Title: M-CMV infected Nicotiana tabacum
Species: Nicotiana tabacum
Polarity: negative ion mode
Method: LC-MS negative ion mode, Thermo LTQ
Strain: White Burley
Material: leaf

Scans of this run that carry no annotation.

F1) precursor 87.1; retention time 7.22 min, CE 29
86.7 (100), 85.9 (7)

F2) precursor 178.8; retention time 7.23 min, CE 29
134.7 (100), 160.7 (10), 142.9 (8), 151.3 (3), 86.8 (3), 88.8 (3), 178.9 (2)

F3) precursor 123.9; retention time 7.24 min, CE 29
61.8 (100), 79.8 (56), 123.9 (34), 79.1 (16), 105.0 (4), 103.9 (2)

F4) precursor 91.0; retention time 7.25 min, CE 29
90.7 (100), 72.9 (1)

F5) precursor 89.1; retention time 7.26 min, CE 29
88.7 (100), 87.7 (8)

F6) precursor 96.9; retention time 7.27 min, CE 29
96.7 (100), 52.7 (3)

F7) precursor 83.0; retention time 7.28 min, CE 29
82.8 (100)

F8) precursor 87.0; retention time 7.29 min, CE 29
86.8 (100), 86.0 (11)

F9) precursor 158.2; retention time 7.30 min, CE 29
158.0 (100), 112.8 (3), 139.0 (3), 111.8 (2), 96.9 (1), 139.9 (1), 141.0 (1), 128.8 (1)

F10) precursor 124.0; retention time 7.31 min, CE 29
61.7 (100), 79.6 (72), 123.9 (34), 103.9 (5), 104.9 (5)

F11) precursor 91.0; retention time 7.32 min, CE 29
90.7 (100), 59.9 (1), 58.9 (1), 60.9 (1)

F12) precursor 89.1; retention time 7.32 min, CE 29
88.8 (100), 70.9 (1)

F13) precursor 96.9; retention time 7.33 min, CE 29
96.7 (100), 52.7 (3)

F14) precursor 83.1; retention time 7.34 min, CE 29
82.8 (100), 81.7 (2)

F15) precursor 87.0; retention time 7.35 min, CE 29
86.9 (100), 85.9 (8)

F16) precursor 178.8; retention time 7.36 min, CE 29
134.7 (100), 160.9 (18), 143.0 (6), 179.0 (5), 118.8 (5), 130.7 (3), 159.1 (3), 88.8 (3), 149.9 (3), 116.8 (2)

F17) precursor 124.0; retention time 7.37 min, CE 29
61.8 (100), 79.9 (64), 123.8 (46), 79.2 (20), 104.9 (7), 60.9 (2)

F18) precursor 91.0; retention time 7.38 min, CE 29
90.7 (100), 58.9 (1), 72.9 (1)

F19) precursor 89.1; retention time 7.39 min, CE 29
88.8 (100), 87.7 (8)

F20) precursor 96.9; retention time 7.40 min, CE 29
96.6 (100), 52.7 (3)

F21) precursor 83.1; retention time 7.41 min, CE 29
82.8 (100)

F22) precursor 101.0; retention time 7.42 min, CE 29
100.8 (100), 81.8 (2), 72.8 (1), 82.9 (1)

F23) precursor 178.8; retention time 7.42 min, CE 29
134.8 (100), 160.9 (24), 142.9 (10), 88.9 (4), 118.8 (3), 159.1 (3), 106.7 (3), 132.0 (2)

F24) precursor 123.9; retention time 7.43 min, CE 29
61.6 (100), 79.6 (79), 123.9 (37), 104.8 (6), 59.8 (5), 92.0 (2)

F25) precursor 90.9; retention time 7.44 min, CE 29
90.8 (100), 71.0 (1)

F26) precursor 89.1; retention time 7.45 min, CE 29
88.8 (100), 87.8 (10)

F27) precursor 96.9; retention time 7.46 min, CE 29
96.7 (100), 52.6 (3)

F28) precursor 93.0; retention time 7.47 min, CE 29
92.7 (100), 61.9 (1)

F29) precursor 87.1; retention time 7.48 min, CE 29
86.8 (100)

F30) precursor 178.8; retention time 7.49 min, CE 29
134.7 (100), 161.0 (28), 143.0 (9), 118.7 (6), 88.8 (4), 148.9 (3), 160.2 (2), 140.9 (2), 150.0 (2), 178.9 (2)

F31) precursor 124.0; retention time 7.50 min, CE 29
61.7 (100), 79.8 (49), 123.9 (38), 79.2 (29), 104.7 (14), 104.0 (7), 92.9 (5)
